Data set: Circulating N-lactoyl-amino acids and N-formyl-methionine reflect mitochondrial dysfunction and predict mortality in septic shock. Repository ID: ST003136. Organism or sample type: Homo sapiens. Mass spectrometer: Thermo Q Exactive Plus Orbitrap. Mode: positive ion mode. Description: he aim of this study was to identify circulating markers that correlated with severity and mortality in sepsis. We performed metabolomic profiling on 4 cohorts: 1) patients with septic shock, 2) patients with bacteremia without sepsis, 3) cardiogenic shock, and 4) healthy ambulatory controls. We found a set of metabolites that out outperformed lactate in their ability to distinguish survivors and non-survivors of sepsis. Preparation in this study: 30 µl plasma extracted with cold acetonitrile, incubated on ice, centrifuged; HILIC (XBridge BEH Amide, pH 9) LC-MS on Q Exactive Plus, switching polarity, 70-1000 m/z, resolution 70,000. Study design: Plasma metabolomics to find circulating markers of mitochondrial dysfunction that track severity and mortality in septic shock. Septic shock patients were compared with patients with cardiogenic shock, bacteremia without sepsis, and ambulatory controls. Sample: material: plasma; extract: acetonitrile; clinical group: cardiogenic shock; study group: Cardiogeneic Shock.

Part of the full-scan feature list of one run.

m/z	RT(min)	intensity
696.030	5.78	7.6e5
366.012	5.78	7.4e5
535.497	5.78	7.0e5
307.971	5.78	6.8e5
582.994	5.78	6.7e5
694.987	5.78	6.7e5
555.986	5.78	6.5e5
128.948	5.78	5.7e5
134.019	5.78	5.1e5
778.033	5.78	4.9e5
244.954	5.78	4.9e5
657.979	5.78	4.6e5
84.555	5.78	4.4e5
739.981	5.78	4.1e5
802.518	5.78	4.1e5
776.989	5.78	4.0e5
694.024	5.78	3.9e5
588.479	5.78	3.6e5
927.026	5.78	3.5e5
617.499	5.78	3.5e5
698.979	5.78	3.4e5
186.979	5.78	3.2e5
860.036	5.78	3.2e5
553.979	5.78	3.0e5
296.060	5.78	2.9e5
747.000	5.78	2.9e5
575.494	5.78	2.8e5
93.667	5.78	2.7e5
670.482	5.78	2.5e5
298.025	5.78	2.4e5
559.458	5.78	2.3e5
855.000	5.80	1.0e6
500.991	5.80	9.5e5
907.982	5.80	9.2e5
350.979	5.80	9.0e5
350.983	5.80	8.5e5
75.444	5.80	8.3e5
432.973	5.80	7.1e5
785.478	5.80	6.8e5
638.011	5.80	6.6e5
884.021	5.80	6.2e5
978.004	5.80	5.8e5
575.976	5.80	5.6e5
616.977	5.80	5.3e5
855.501	5.80	5.0e5
612.020	5.80	4.9e5
751.962	5.80	3.5e5
87.218	5.80	3.0e5
104.984	5.80	2.5e5
505.954	5.80	2.2e5
641.461	5.80	2.2e5
569.492	5.80	1.9e5
75.556	5.80	1.7e5
896.002	5.82	8.7e5
720.016	5.82	8.4e5
826.480	5.82	6.7e5
937.003	5.82	6.4e5
867.481	5.82	6.1e5
989.985	5.82	5.7e5
105.004	5.82	5.2e5
949.483	5.82	4.2e5
587.957	5.82	3.9e5
671.210	5.82	2.9e5
990.485	5.82	2.8e5
187.024	5.82	2.7e5
638.513	5.82	2.5e5
804.943	5.82	1.5e5
802.019	5.84	7.3e5
269.147	5.84	5.1e5
84.556	5.84	5.0e5
843.519	5.84	3.9e5
966.023	5.84	3.1e5
93.667	5.84	2.6e5
884.521	5.84	2.3e5
333.139	5.86	1.1e6
691.495	5.86	9.4e5
744.477	5.86	9.4e5
732.497	5.86	8.3e5
105.029	5.86	6.0e5
104.957	5.86	5.2e5
761.517	5.86	4.5e5
961.466	5.86	4.0e5
664.997	5.86	3.7e5
517.990	5.86	3.7e5
514.967	5.86	3.7e5
436.012	5.86	2.3e5
829.003	5.86	2.2e5
378.062	5.86	1.9e5
556.006	5.86	1.8e5
90.977	5.87	1.0e6
679.515	5.87	3.5e5
253.974	5.87	1.9e5
651.496	5.87	1.8e5
765.061	5.89	1.0e6
919.962	5.89	7.8e5
581.992	5.89	5.6e5
207.014	5.89	5.4e5
734.017	5.89	5.4e5
104.978	5.89	3.9e5
371.020	5.89	3.4e5
105.008	5.89	3.3e5
871.024	5.89	3.3e5
268.939	5.89	3.2e5
515.039	5.89	3.0e5
87.218	5.89	2.9e5
169.980	5.89	2.7e5
497.146	5.89	2.6e5
490.960	5.89	2.3e5
269.018	5.91	1.0e6
84.044	5.91	1.0e6
172.980	5.91	9.4e5
611.014	5.91	9.1e5
152.032	5.91	8.8e5
543.013	5.91	7.9e5
625.016	5.91	7.7e5
570.012	5.91	7.3e5
529.010	5.91	6.7e5
652.015	5.91	6.6e5
789.021	5.91	5.8e5
847.063	5.91	5.6e5
707.019	5.91	5.1e5
552.972	5.91	5.1e5
693.016	5.91	4.7e5
459.030	5.91	4.6e5
663.995	5.91	4.6e5
540.991	5.91	4.6e5
622.996	5.91	4.6e5
377.028	5.91	4.6e5
78.107	5.91	4.5e5
441.094	5.91	4.5e5
745.998	5.91	4.3e5
634.974	5.91	4.2e5
499.989	5.91	3.8e5
351.030	5.91	3.1e5
593.972	5.91	3.0e5
523.096	5.91	2.9e5
603.034	5.91	2.8e5
828.000	5.91	2.7e5
773.999	5.91	2.4e5
868.956	5.91	2.2e5
688.957	5.91	2.0e5
96.329	5.91	1.7e5
929.066	5.93	4.5e5
611.515	5.93	2.6e5
80.948	5.93	1.8e5
282.043	5.95	5.9e5
351.019	5.95	5.8e5
268.852	5.95	4.4e5
528.052	5.95	3.7e5
446.049	5.95	3.2e5
187.079	5.95	2.6e5
415.958	5.95	1.9e5
128.948	5.97	7.3e5
364.046	5.97	6.7e5
269.022	5.97	5.0e5
478.025	5.97	3.9e5
110.071	5.97	3.4e5
826.980	5.97	3.2e5
560.028	5.97	2.9e5
610.055	5.97	2.8e5
304.026	5.97	2.1e5
745.622	5.97	2.1e5
241.154	5.97	1.6e5
109.060	5.99	1.1e6
314.020	5.99	8.8e5
481.035	5.99	7.3e5
232.017	5.99	7.0e5
399.032	5.99	6.6e5
563.038	5.99	6.0e5
104.956	5.99	5.6e5
422.994	5.99	5.3e5
257.009	5.99	5.2e5
645.041	5.99	4.6e5
106.050	5.99	4.0e5
396.022	5.99	3.4e5
187.009	5.99	3.2e5
587.000	5.99	3.2e5
337.981	5.99	3.1e5
727.043	5.99	2.8e5
973.947	5.99	2.4e5
269.030	5.99	2.3e5
269.035	5.99	2.2e5
281.009	5.99	1.9e5
341.031	6.01	7.3e5
340.991	6.01	6.2e5
269.143	6.01	3.7e5
955.903	6.01	3.5e5
226.999	6.01	3.4e5
423.033	6.01	3.3e5
505.036	6.01	2.6e5
187.017	6.01	1.5e5
155.043	6.03	7.1e5
259.027	6.03	6.1e5
133.061	6.03	6.1e5
109.026	6.03	5.7e5
414.108	6.03	5.4e5
140.068	6.03	5.4e5
362.094	6.03	5.2e5
686.435	6.03	4.9e5
332.106	6.03	3.7e5
633.954	6.03	3.0e5
442.950	6.03	2.9e5
187.081	6.03	2.5e5
496.110	6.03	2.2e5
129.002	6.03	2.0e5
184.073	6.03	2.0e5
187.002	6.05	1.0e6
261.046	6.05	9.6e5
217.082	6.05	7.5e5
779.917	6.05	6.9e5
239.064	6.05	5.4e5
283.027	6.05	4.9e5
365.030	6.05	3.5e5
587.039	6.05	2.8e5
873.900	6.07	4.2e5
481.428	6.07	3.4e5
123.003	6.07	1.6e5
302.070	6.10	1.1e6
176.103	6.10	9.2e5
192.024	6.10	8.9e5
274.910	6.10	8.5e5
148.060	6.10	6.0e5
504.888	6.10	5.8e5
104.980	6.10	5.7e5
159.076	6.10	5.4e5
170.092	6.10	5.0e5
545.889	6.10	4.2e5
296.009	6.10	4.2e5
564.909	6.10	4.0e5
356.913	6.10	3.7e5
253.999	6.10	3.4e5
616.413	6.10	3.4e5
680.874	6.10	3.3e5
400.903	6.10	3.1e5
926.882	6.10	2.7e5
203.053	6.10	2.7e5
482.906	6.10	2.7e5
318.900	6.10	2.6e5
967.884	6.10	2.3e5
780.918	6.10	2.0e5
938.862	6.10	1.7e5
384.072	6.12	1.0e6
668.893	6.12	1.0e6
214.006	6.12	8.9e5
697.914	6.12	8.6e5
574.910	6.12	7.9e5
438.916	6.12	7.8e5
656.913	6.12	7.7e5
709.894	6.12	7.6e5
492.907	6.12	7.5e5
228.992	6.12	5.8e5
791.898	6.12	5.7e5
466.076	6.12	4.5e5
809.439	6.12	4.0e5
548.079	6.12	3.8e5
451.905	6.12	3.5e5
698.416	6.12	3.5e5
378.921	6.12	2.8e5
630.081	6.12	2.8e5
340.882	6.12	2.6e5
762.877	6.12	2.5e5
751.397	6.12	2.4e5
803.878	6.12	2.1e5
885.882	6.12	2.1e5
856.859	6.12	2.0e5
557.870	6.12	1.9e5
324.052	6.12	1.7e5
446.845	6.12	1.7e5
788.934	6.12	1.7e5
378.062	6.12	1.7e5
208.939	6.12	1.4e5
750.896	6.14	9.7e5
586.890	6.14	8.9e5
533.908	6.14	8.5e5
820.919	6.14	7.8e5
914.903	6.14	7.3e5
602.921	6.14	6.1e5
182.115	6.14	5.8e5
226.976	6.14	4.4e5
422.884	6.14	4.2e5
272.006	6.14	4.1e5
294.938	6.14	4.0e5
996.904	6.14	3.9e5
292.942	6.14	3.7e5
774.857	6.14	3.3e5
598.871	6.14	2.5e5
575.412	6.14	2.5e5
534.410	6.14	2.3e5
463.886	6.14	2.3e5
520.944	6.14	2.0e5
639.873	6.14	1.8e5
266.922	6.14	1.8e5
730.893	6.14	1.7e5
892.917	6.14	1.6e5
558.964	6.14	1.4e5
648.891	6.14	1.3e5
633.453	6.16	9.5e5
270.977	6.16	8.7e5
615.911	6.16	7.9e5
520.919	6.16	7.7e5
756.458	6.16	7.4e5
75.444	6.16	6.3e5
727.938	6.16	6.3e5
684.925	6.16	4.9e5
269.027	6.16	4.7e5
212.972	6.16	4.7e5
984.924	6.16	4.5e5
460.923	6.16	4.4e5
891.442	6.16	4.1e5
269.146	6.16	3.9e5
944.424	6.16	3.8e5
542.927	6.16	3.7e5
844.880	6.16	3.6e5
627.892	6.16	3.6e5
821.419	6.16	3.4e5
739.417	6.16	3.2e5
541.951	6.16	2.7e5
128.963	6.16	2.4e5
481.915	6.16	2.1e5
706.932	6.16	2.0e5
721.876	6.16	1.8e5
812.896	6.16	1.8e5
660.963	6.18	1.0e6
351.024	6.18	8.8e5
518.965	6.18	8.7e5
785.479	6.18	8.6e5
960.963	6.18	7.6e5
87.977	6.18	7.4e5
879.461	6.18	6.1e5
902.921	6.18	5.6e5
646.912	6.18	5.5e5
439.925	6.18	4.4e5
563.431	6.18	4.4e5
604.433	6.18	4.3e5
645.434	6.18	4.3e5
522.429	6.18	4.1e5
255.986	6.18	3.9e5
862.420	6.18	3.8e5
469.448	6.18	3.7e5
657.414	6.18	3.6e5
810.916	6.18	3.6e5
624.929	6.18	3.5e5
554.999	6.18	3.0e5
391.997	6.18	2.9e5
187.012	6.18	2.9e5
780.419	6.18	2.9e5
606.955	6.18	2.8e5
493.408	6.18	2.4e5
93.666	6.18	1.9e5
73.238	6.18	1.2e5
919.962	6.20	1.0e6
849.940	6.20	8.9e5
715.456	6.20	8.3e5
786.954	6.20	8.1e5
728.914	6.20	6.2e5
433.029	6.20	5.9e5
510.449	6.20	5.8e5
802.017	6.20	5.5e5
867.482	6.20	4.4e5
268.948	6.20	4.2e5
268.966	6.20	3.9e5
932.445	6.20	3.8e5
481.930	6.20	3.7e5
950.960	6.20	3.7e5
679.514	6.20	3.4e5
518.015	6.20	2.6e5
334.956	6.20	1.6e5
704.953	6.22	1.0e6
104.998	6.22	9.2e5
931.943	6.22	7.7e5
551.450	6.22	6.7e5
105.029	6.22	4.5e5
104.978	6.22	4.1e5
937.001	6.22	3.8e5
105.008	6.22	3.2e5
524.953	6.22	3.0e5
96.329	6.22	2.0e5
128.905	6.22	1.8e5
694.986	6.22	1.7e5
73.551	6.22	1.2e5
662.474	6.24	1.0e6
907.982	6.24	1.0e6
855.000	6.24	8.8e5
744.477	6.24	8.4e5
592.452	6.24	8.4e5
75.444	6.24	8.3e5
896.001	6.24	8.3e5
720.014	6.24	8.3e5
797.459	6.24	7.8e5
826.480	6.24	7.3e5
78.107	6.24	5.5e5
727.436	6.24	5.3e5
920.463	6.24	4.9e5
84.556	6.24	4.8e5
278.944	6.24	4.6e5
292.946	6.24	3.8e5
360.946	6.24	3.8e5
87.218	6.24	3.5e5
949.482	6.24	3.5e5
720.515	6.24	3.4e5
